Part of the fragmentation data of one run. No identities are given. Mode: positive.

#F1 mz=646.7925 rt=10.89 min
157.126 | 162; 203.094 | 232; 232.119 | 193; 337.107 | 1000; 389.249 | 299; 409.266 | 206; 438.290 | 224; 447.299 | 294; 467.312 | 366; 496.332 | 159; 505.337 | 292; 525.348 | 213; 563.373 | 160; 621.420 | 197

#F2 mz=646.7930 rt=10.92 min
117.092 | 282; 186.125 | 252; 232.115 | 351; 337.107 | 1000; 380.244 | 457; 389.253 | 285; 409.271 | 313; 429.283 | 221; 438.289 | 379; 438.791 | 247; 447.294 | 297; 505.339 | 376; 621.429 | 332; 622.425 | 256

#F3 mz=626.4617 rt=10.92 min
117.090 | 23; 393.972 | 20; 394.973 | 18; 477.998 | 25; 478.991 | 27; 479.994 | 18; 540.018 | 23; 541.010 | 102; 542.017 | 23; 559.020 | 30; 622.036 | 38; 623.034 | 1000; 623.378 | 55; 624.037 | 300

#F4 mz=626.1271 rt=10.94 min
394.975 | 16; 456.999 | 17; 476.997 | 25; 477.992 | 18; 478.994 | 16; 540.005 | 37; 541.010 | 75; 542.018 | 16; 559.024 | 30; 622.033 | 121; 623.036 | 1000; 623.382 | 27; 624.038 | 182; 624.380 | 15

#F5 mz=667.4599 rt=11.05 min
387.234 | 33; 525.352 | 43; 558.008 | 31; 603.411 | 30; 667.456 | 1000

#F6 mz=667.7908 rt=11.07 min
115.076 | 24; 261.132 | 19; 313.194 | 18; 389.257 | 28; 409.270 | 62; 438.283 | 32; 447.302 | 27; 448.299 | 18; 467.311 | 46; 496.337 | 54; 525.358 | 20; 563.384 | 25; 621.429 | 24; 667.790 | 1000

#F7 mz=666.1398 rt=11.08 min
117.092 | 363; 313.199 | 391; 380.247 | 449; 389.251 | 480; 409.281 | 418; 409.774 | 375; 438.290 | 1000; 447.293 | 645; 467.308 | 430; 467.810 | 359; 496.331 | 441; 505.338 | 504; 563.381 | 512; 621.423 | 398

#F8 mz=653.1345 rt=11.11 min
99.081 | 49; 108.087 | 150; 117.093 | 43; 137.107 | 42; 166.128 | 82; 175.137 | 46; 195.152 | 43; 337.108 | 1000; 338.076 | 48; 338.110 | 161; 447.298 | 92; 505.333 | 104; 621.421 | 51; 622.422 | 53

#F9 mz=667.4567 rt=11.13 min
117.093 | 25; 380.237 | 22; 389.253 | 25; 409.271 | 33; 409.774 | 26; 438.293 | 31; 447.291 | 31; 467.308 | 34; 496.333 | 43; 505.342 | 41; 563.383 | 23; 564.381 | 23; 621.423 | 32; 667.456 | 1000

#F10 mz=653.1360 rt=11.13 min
108.087 | 87; 115.074 | 79; 117.092 | 154; 137.106 | 64; 157.125 | 103; 175.135 | 79; 233.175 | 80; 313.199 | 65; 337.108 | 1000; 338.110 | 200; 389.254 | 85; 447.293 | 83; 505.340 | 113; 563.389 | 80

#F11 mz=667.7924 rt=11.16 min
117.090 | 17; 175.133 | 19; 380.244 | 17; 389.251 | 34; 409.267 | 40; 438.292 | 32; 447.297 | 38; 467.310 | 43; 496.329 | 21; 505.338 | 26; 525.356 | 22; 563.378 | 30; 621.423 | 33; 667.792 | 1000

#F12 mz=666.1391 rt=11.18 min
117.092 | 477; 380.243 | 711; 389.254 | 917; 409.270 | 529; 409.767 | 489; 438.294 | 493; 438.788 | 500; 447.295 | 1000; 467.314 | 468; 496.332 | 500; 496.832 | 576; 505.333 | 529; 563.372 | 562; 621.423 | 807

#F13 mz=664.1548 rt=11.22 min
380.749 | 509; 389.250 | 535; 409.269 | 872; 429.282 | 486; 438.289 | 1000; 439.291 | 597; 447.299 | 960; 467.314 | 451; 467.814 | 587; 496.330 | 602; 505.336 | 862; 525.348 | 469; 563.366 | 446; 621.428 | 438

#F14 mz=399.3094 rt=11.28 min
115.958 | 71; 117.963 | 77; 264.102 | 51; 345.168 | 70; 352.678 | 105; 353.176 | 52; 353.684 | 59; 399.312 | 1000

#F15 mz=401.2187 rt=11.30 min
115.963 | 63; 191.145 | 68; 352.681 | 224; 353.191 | 54; 399.264 | 108; 399.310 | 1000

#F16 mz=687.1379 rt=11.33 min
175.132 | 45; 337.102 | 58; 380.251 | 49; 389.254 | 50; 409.271 | 47; 438.292 | 45; 447.299 | 55; 448.303 | 43; 467.313 | 38; 496.326 | 43; 525.355 | 59; 554.390 | 32; 563.389 | 60; 687.140 | 1000

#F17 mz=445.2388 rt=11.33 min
133.976 | 53; 264.107 | 51; 352.677 | 168; 353.179 | 71; 353.688 | 116; 399.234 | 60; 443.274 | 80; 443.339 | 1000; 445.240 | 314

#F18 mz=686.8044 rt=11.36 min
117.092 | 37; 371.247 | 30; 380.239 | 28; 389.252 | 55; 409.266 | 37; 438.291 | 57; 438.792 | 29; 447.297 | 57; 496.332 | 41; 496.829 | 32; 525.857 | 33; 563.376 | 38; 679.464 | 65; 686.804 | 1000

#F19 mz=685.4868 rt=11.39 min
117.088 | 568; 331.212 | 430; 337.108 | 374; 380.249 | 422; 389.254 | 570; 409.270 | 379; 438.292 | 1000; 447.296 | 533; 467.310 | 788; 525.353 | 586; 525.849 | 353; 563.377 | 379; 621.427 | 600; 679.462 | 393

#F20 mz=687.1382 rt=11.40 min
380.246 | 42; 409.271 | 53; 438.289 | 42; 438.791 | 39; 447.290 | 41; 467.304 | 47; 467.811 | 35; 505.333 | 35; 554.376 | 32; 563.378 | 31; 621.419 | 55; 679.462 | 51; 680.466 | 32; 687.139 | 1000

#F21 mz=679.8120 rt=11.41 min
157.105 | 87; 175.133 | 95; 337.107 | 504; 338.111 | 159; 365.138 | 1000; 366.142 | 203; 380.247 | 136; 389.253 | 97; 409.269 | 106; 438.287 | 126; 447.295 | 149; 467.315 | 100; 467.816 | 90; 677.406 | 108

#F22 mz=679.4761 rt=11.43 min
117.090 | 170; 186.127 | 148; 337.107 | 553; 365.138 | 1000; 366.146 | 257; 389.253 | 151; 409.269 | 254; 438.291 | 135; 447.292 | 136; 467.308 | 209; 467.810 | 121; 496.331 | 181; 563.376 | 147; 677.414 | 128

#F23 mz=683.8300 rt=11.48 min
117.091 | 644; 351.224 | 703; 380.248 | 621; 409.268 | 821; 438.292 | 735; 438.790 | 601; 447.300 | 664; 467.310 | 1000; 496.337 | 623; 496.834 | 739; 505.339 | 696; 525.355 | 658; 621.421 | 603; 679.463 | 928

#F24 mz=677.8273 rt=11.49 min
337.106 | 569; 351.225 | 124; 365.139 | 1000; 366.143 | 295; 380.245 | 164; 389.252 | 168; 409.272 | 169; 438.290 | 242; 438.796 | 157; 447.294 | 171; 467.313 | 209; 496.335 | 178; 505.339 | 116; 525.350 | 126

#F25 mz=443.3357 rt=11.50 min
352.677 | 46; 389.174 | 86; 399.235 | 53; 443.336 | 1000

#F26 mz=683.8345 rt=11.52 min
117.091 | 484; 380.251 | 678; 389.254 | 741; 409.269 | 561; 409.769 | 705; 438.290 | 1000; 447.296 | 680; 467.314 | 718; 467.814 | 547; 496.331 | 541; 505.336 | 756; 525.352 | 655; 621.425 | 584; 679.459 | 660

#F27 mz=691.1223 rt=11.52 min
233.115 | 32; 247.052 | 24; 389.254 | 25; 539.274 | 23; 563.374 | 22; 621.418 | 36; 679.456 | 51; 686.801 | 30; 687.141 | 141; 687.471 | 1000; 687.807 | 804; 688.142 | 483; 688.476 | 156; 688.800 | 44

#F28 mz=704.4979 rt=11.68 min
186.126 | 155; 331.207 | 160; 351.232 | 127; 365.138 | 1000; 380.245 | 174; 409.269 | 146; 438.297 | 157; 467.320 | 122; 496.333 | 226; 505.340 | 114; 554.876 | 115; 563.376 | 123; 679.460 | 232; 680.471 | 160

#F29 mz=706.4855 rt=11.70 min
365.137 | 209; 380.250 | 32; 438.289 | 46; 438.796 | 34; 447.296 | 44; 467.312 | 64; 496.332 | 40; 505.331 | 37; 525.353 | 30; 554.377 | 28; 563.379 | 43; 621.424 | 28; 679.469 | 36; 706.486 | 1000

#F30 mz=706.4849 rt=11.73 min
117.091 | 31; 365.138 | 138; 366.145 | 41; 380.248 | 45; 389.255 | 31; 409.266 | 32; 438.292 | 51; 467.312 | 48; 467.813 | 34; 496.334 | 46; 563.375 | 50; 621.421 | 43; 679.466 | 48; 706.485 | 1000

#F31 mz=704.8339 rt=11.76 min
365.137 | 1000; 389.253 | 329; 409.270 | 503; 438.289 | 449; 438.791 | 399; 447.296 | 418; 467.316 | 449; 467.812 | 292; 496.331 | 586; 505.337 | 327; 525.349 | 316; 563.374 | 399; 621.418 | 408; 679.460 | 444

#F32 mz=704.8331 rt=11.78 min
117.092 | 243; 365.137 | 1000; 380.249 | 260; 389.253 | 252; 409.269 | 287; 438.290 | 371; 447.298 | 406; 467.312 | 630; 467.813 | 296; 496.331 | 360; 505.335 | 322; 554.377 | 271; 621.416 | 260; 679.467 | 408

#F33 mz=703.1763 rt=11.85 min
365.140 | 1000; 380.246 | 828; 380.748 | 481; 389.252 | 613; 409.268 | 621; 409.770 | 494; 438.289 | 875; 447.293 | 933; 467.311 | 527; 505.333 | 661; 554.371 | 483; 563.376 | 567; 621.431 | 475; 679.466 | 592

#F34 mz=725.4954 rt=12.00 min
467.311 | 73; 496.324 | 118; 505.341 | 76; 554.378 | 68; 621.414 | 53; 725.500 | 1000

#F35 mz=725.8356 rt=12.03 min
380.250 | 37; 409.269 | 35; 525.348 | 39; 725.832 | 1000

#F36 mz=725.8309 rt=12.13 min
409.276 | 12; 447.296 | 13; 725.830 | 1000

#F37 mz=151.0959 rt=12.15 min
91.054 | 453; 95.060 | 350; 96.082 | 350; 107.071 | 806; 109.075 | 1000; 110.068 | 397; 110.082 | 669; 111.092 | 539; 123.086 | 319; 125.105 | 517; 133.077 | 397; 135.087 | 446; 136.100 | 681; 137.094 | 426

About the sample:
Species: Homo sapiens
MS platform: maXis
Preparation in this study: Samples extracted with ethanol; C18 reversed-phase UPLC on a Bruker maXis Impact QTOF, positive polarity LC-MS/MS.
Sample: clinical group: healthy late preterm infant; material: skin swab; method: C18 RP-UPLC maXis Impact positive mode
